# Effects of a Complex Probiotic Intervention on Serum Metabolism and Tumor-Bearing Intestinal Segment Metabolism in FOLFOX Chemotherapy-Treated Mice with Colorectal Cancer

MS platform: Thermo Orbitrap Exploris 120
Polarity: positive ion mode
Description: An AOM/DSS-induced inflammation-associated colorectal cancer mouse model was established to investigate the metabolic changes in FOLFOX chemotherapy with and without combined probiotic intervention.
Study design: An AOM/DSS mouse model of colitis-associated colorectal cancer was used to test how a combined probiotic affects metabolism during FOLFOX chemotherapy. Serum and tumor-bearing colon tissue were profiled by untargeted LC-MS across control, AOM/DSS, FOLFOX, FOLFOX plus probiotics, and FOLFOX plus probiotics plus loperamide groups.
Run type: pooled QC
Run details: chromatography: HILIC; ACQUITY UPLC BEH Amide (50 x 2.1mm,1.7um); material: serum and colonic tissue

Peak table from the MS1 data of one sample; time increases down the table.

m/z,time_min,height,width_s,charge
489.928,3.04,1.5e5,3,-
710.657,3.04,1.4e5,4,-
572.883,3.04,1.4e5,3,-
220.901,3.04,1.2e5,3,-
375.804,3.04,1.2e5,4,-
178.863,3.04,9.9e4,4,-
510.799,3.04,9.7e4,3,-
96.928,3.05,2.4e6,5,-
395.098,3.05,2.4e6,3,1
486.838,3.05,2.0e6,3,-
583.891,3.05,1.8e6,3,-
724.803,3.05,1.8e6,3,-
289.959,3.05,1.7e6,3,-
485.914,3.05,1.7e6,3,-
330.819,3.05,1.6e6,4,-
428.796,3.05,1.6e6,4,-
205.998,3.05,1.5e6,3,-
130.086,3.05,1.4e6,3,-
681.868,3.05,1.3e6,3,-
389.935,3.05,1.2e6,3,-
493.075,3.05,1.2e6,3,-
180.872,3.05,9.7e5,5,-
608.719,3.05,9.4e5,3,-
427.872,3.05,9.1e5,3,-
401.952,3.05,8.6e5,3,-
488.836,3.05,8.3e5,3,-
472.785,3.05,7.9e5,4,-
345.926,3.05,7.9e5,3,-
526.773,3.05,7.5e5,3,-
117.074,3.05,6.7e5,8,-
525.849,3.05,6.1e5,3,-
806.654,3.05,6.0e5,3,-
510.742,3.05,6.0e5,4,-
624.750,3.05,5.7e5,3,-
414.763,3.05,5.4e5,5,-
487.911,3.05,5.0e5,3,-
804.673,3.05,5.0e5,3,-
630.809,3.05,5.0e5,3,-
721.803,3.05,4.8e5,3,-
274.852,3.05,4.8e5,4,-
303.975,3.05,4.1e5,3,-
454.833,3.05,4.0e5,4,-
291.958,3.05,4.0e5,3,-
300.121,3.05,4.0e5,3,-
541.881,3.05,4.0e5,3,-
670.719,3.05,3.3e5,4,-
552.810,3.05,3.0e5,3,-
356.856,3.05,3.0e5,4,-
112.896,3.05,2.9e5,5,-
632.762,3.05,2.7e5,4,-
318.878,3.05,2.7e5,3,-
376.826,3.05,2.7e5,3,-
512.741,3.05,2.7e5,4,-
398.099,3.05,2.4e5,3,-
443.903,3.05,2.3e5,3,-
722.728,3.05,2.3e5,3,-
566.708,3.05,2.1e5,4,-
225.970,3.05,2.0e5,5,-
347.924,3.05,1.8e5,3,-
474.907,3.05,1.8e5,4,-
334.872,3.05,1.8e5,3,-
220.941,3.05,1.6e5,5,-
294.880,3.05,1.6e5,3,-
276.850,3.05,1.4e5,4,-
77.927,3.05,1.3e5,4,-
432.792,3.05,1.3e5,3,-
362.905,3.05,1.3e5,3,-
456.831,3.05,1.3e5,4,-
114.893,3.05,1.2e5,3,-
376.807,3.05,9.7e4,3,-
412.765,3.06,1.3e6,5,-
84.911,3.06,1.3e6,5,-
156.042,3.06,6.5e5,7,-
86.909,3.06,5.1e5,5,-
247.949,3.06,4.0e5,3,-
274.910,3.06,3.4e5,5,-
345.002,3.06,3.1e5,3,-
394.103,3.06,2.9e5,4,-
474.765,3.06,2.2e5,5,-
371.962,3.06,2.2e5,3,-
385.861,3.06,2.1e5,4,-
140.047,3.06,1.7e5,5,-
672.698,3.06,1.7e5,4,-
468.731,3.06,1.6e5,5,-
634.742,3.06,1.5e5,4,-
550.677,3.06,1.5e5,5,-
512.719,3.06,1.3e5,5,-
574.719,3.06,1.3e5,5,-
222.823,3.06,1.3e5,3,-
431.770,3.06,1.2e5,5,-
416.761,3.06,1.0e5,4,-
772.658,3.06,9.6e4,4,-
476.763,3.06,9.2e4,4,-
295.933,3.06,7.9e4,6,-
293.858,3.06,7.6e4,4,-
141.913,3.06,7.5e4,7,-
314.788,3.07,2.2e6,6,-
70.065,3.07,1.1e6,4,-
370.754,3.07,9.1e5,4,-
232.842,3.07,8.3e5,6,-
316.786,3.07,8.3e5,6,-
323.039,3.07,4.2e5,3,-
372.752,3.07,3.5e5,4,-
414.744,3.07,3.0e5,6,-
360.995,3.07,2.6e5,2,-
452.700,3.07,2.6e5,6,-
234.840,3.07,2.4e5,6,-
189.967,3.07,1.7e5,5,-
476.744,3.07,1.7e5,6,-
396.790,3.07,1.6e5,6,-
376.788,3.07,1.5e5,6,-
467.807,3.07,1.4e5,2,-
276.832,3.07,1.3e5,6,-
318.783,3.07,1.1e5,3,-
321.131,3.07,9.5e4,5,-
160.901,3.08,9.3e5,9,-
514.699,3.08,2.6e5,3,-
576.698,3.08,2.1e5,3,-
415.739,3.08,2.0e5,7,-
638.700,3.08,1.7e5,3,-
354.780,3.08,1.7e5,4,-
416.742,3.08,1.6e5,3,-
516.698,3.08,1.4e5,3,-
162.899,3.08,1.4e5,9,-
184.133,3.08,9.7e4,3,-
436.726,3.08,8.0e4,4,-
515.695,3.08,7.2e4,3,-
102.091,3.09,1.6e6,9,-
298.814,3.09,3.3e5,8,-
78.956,3.09,1.6e5,6,-
216.868,3.09,1.5e5,5,-
145.108,3.09,1.4e5,9,-
380.256,3.09,9.3e4,12,-
144.138,3.09,8.8e4,9,-
300.811,3.09,8.8e4,5,-
277.105,3.09,8.6e4,5,-
141.066,3.11,1.7e6,6,1
174.124,3.11,1.4e6,3,1
174.113,3.11,9.3e5,2,-
229.155,3.11,4.3e5,9,1
241.155,3.11,3.3e5,9,-
98.071,3.11,2.6e5,9,-
373.133,3.11,2.0e5,4,-
293.113,3.11,1.7e5,5,-
123.055,3.11,1.2e5,2,-
130.050,3.11,1.0e5,7,-
193.962,3.11,8.2e4,3,-
87.067,3.11,7.1e4,7,-
72.081,3.12,1.4e6,6,1
144.102,3.12,1.1e5,6,-
168.077,3.12,8.5e4,7,-
310.177,3.12,7.0e4,3,-
117.102,3.12,6.7e4,9,-
158.012,3.13,5.1e5,12,-
202.119,3.13,1.7e5,7,-
100.076,3.13,1.2e5,8,-
160.097,3.13,9.7e4,9,-
95.060,3.13,9.5e4,7,-
116.986,3.13,8.4e4,12,-
148.097,3.13,7.7e4,12,-
133.032,3.13,7.2e4,9,-
213.123,3.13,7.0e4,5,-
89.071,3.15,2.1e5,8,-
188.128,3.15,2.0e5,8,-
228.160,3.15,1.9e5,5,-
110.071,3.15,1.6e5,4,-
199.001,3.15,1.5e5,12,-
119.118,3.15,1.2e5,9,-
171.076,3.15,9.2e4,7,-
445.185,3.15,9.1e4,9,-
180.102,3.15,9.0e4,5,-
128.082,3.15,8.5e4,8,-
156.077,3.15,7.9e4,9,-
145.076,3.15,7.2e4,8,-
125.107,3.15,7.0e4,7,-
144.113,3.15,6.8e4,9,-
290.269,3.15,6.7e4,11,-
167.048,3.15,6.7e4,11,-
162.113,3.16,2.0e6,3,-
143.082,3.16,8.4e5,6,-
83.060,3.16,7.7e5,8,1
245.150,3.16,5.1e5,2,-
97.076,3.16,3.3e5,9,-
131.118,3.16,2.7e5,4,-
161.092,3.16,1.5e5,6,-
111.092,3.16,1.3e5,9,-
231.170,3.16,9.7e4,3,-
227.139,3.16,7.8e4,4,-
185.092,3.16,7.6e4,7,-
229.037,3.16,7.0e4,9,-
130.097,3.17,1.6e6,9,1
90.055,3.17,1.5e6,3,-
74.096,3.17,9.6e5,8,1
111.055,3.17,7.2e5,7,1
127.098,3.17,6.3e5,7,1
101.071,3.17,4.3e5,7,-
76.074,3.17,3.7e5,7,-
274.274,3.17,3.7e5,9,1
112.087,3.17,3.7e5,8,-
375.099,3.17,2.5e5,6,1
